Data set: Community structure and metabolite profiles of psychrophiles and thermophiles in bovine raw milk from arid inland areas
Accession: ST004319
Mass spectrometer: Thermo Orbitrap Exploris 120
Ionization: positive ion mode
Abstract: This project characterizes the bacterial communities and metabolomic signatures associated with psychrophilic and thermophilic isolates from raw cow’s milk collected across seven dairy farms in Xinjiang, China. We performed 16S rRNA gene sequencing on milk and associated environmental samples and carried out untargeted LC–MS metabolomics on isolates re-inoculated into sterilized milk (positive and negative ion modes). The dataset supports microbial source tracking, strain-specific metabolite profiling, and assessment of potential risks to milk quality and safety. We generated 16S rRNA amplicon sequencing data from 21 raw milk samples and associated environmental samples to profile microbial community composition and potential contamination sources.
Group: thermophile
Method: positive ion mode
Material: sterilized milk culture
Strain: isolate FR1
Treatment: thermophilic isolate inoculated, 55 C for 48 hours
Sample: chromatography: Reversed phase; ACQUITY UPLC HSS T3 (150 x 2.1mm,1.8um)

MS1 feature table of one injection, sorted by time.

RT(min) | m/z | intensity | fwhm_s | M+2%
6.77 | 313.2747 | 2.5e5 | 54 | -
6.77 | 301.1421 | 2.4e5 | 3 | -
6.77 | 200.5519 | 1.9e5 | 2 | -
6.77 | 591.0530 | 1.9e5 | 2 | -
6.77 | 280.2643 | 1.8e5 | 3 | -
6.78 | 326.6330 | 7.5e5 | 2 | -
6.78 | 451.2978 | 6.3e5 | 3 | -
6.78 | 561.3989 | 4.2e5 | 5 | -
6.78 | 261.9806 | 3.1e5 | 3 | -
6.78 | 601.5192 | 2.7e5 | 10 | -
6.78 | 592.8812 | 2.7e5 | 3 | -
6.78 | 665.4278 | 2.2e5 | 7 | -
6.78 | 639.4635 | 2.1e5 | 6 | -
6.78 | 590.3745 | 2.0e5 | 2 | -
6.78 | 497.5058 | 2.0e5 | 2 | -
6.78 | 718.5356 | 2.0e5 | 11 | -
6.78 | 207.0723 | 1.9e5 | 2 | -
6.78 | 780.0240 | 1.9e5 | 6 | -
6.78 | 700.6470 | 1.6e5 | 5 | -
6.78 | 469.3155 | 1.6e5 | 2 | -
6.78 | 502.2732 | 1.4e5 | 2 | -
6.78 | 318.0431 | 7.2e5 | 3 | -
6.78 | 786.6027 | 6.0e5 | 58 | -
6.78 | 783.5754 | 5.2e5 | 59 | -
6.78 | 549.3462 | 5.1e5 | 2 | -
6.78 | 641.4390 | 5.1e5 | 8 | -
6.78 | 359.0699 | 4.4e5 | 4 | -
6.78 | 815.6993 | 3.5e5 | 64 | -
6.78 | 100.3966 | 3.4e5 | 2 | -
6.78 | 548.3550 | 3.2e5 | 9 | -
6.78 | 643.4143 | 3.1e5 | 8 | -
6.78 | 663.9545 | 2.6e5 | 10 | -
6.78 | 633.9297 | 2.6e5 | 3 | -
6.78 | 420.0884 | 2.4e5 | 3 | -
6.78 | 751.4026 | 2.4e5 | 12 | -
6.78 | 725.3855 | 2.3e5 | 14 | -
6.78 | 862.0316 | 2.1e5 | 3 | -
6.78 | 131.5338 | 2.1e5 | 7 | -
6.78 | 740.5238 | 2.0e5 | 11 | -
6.78 | 759.5741 | 1.9e5 | 11 | -
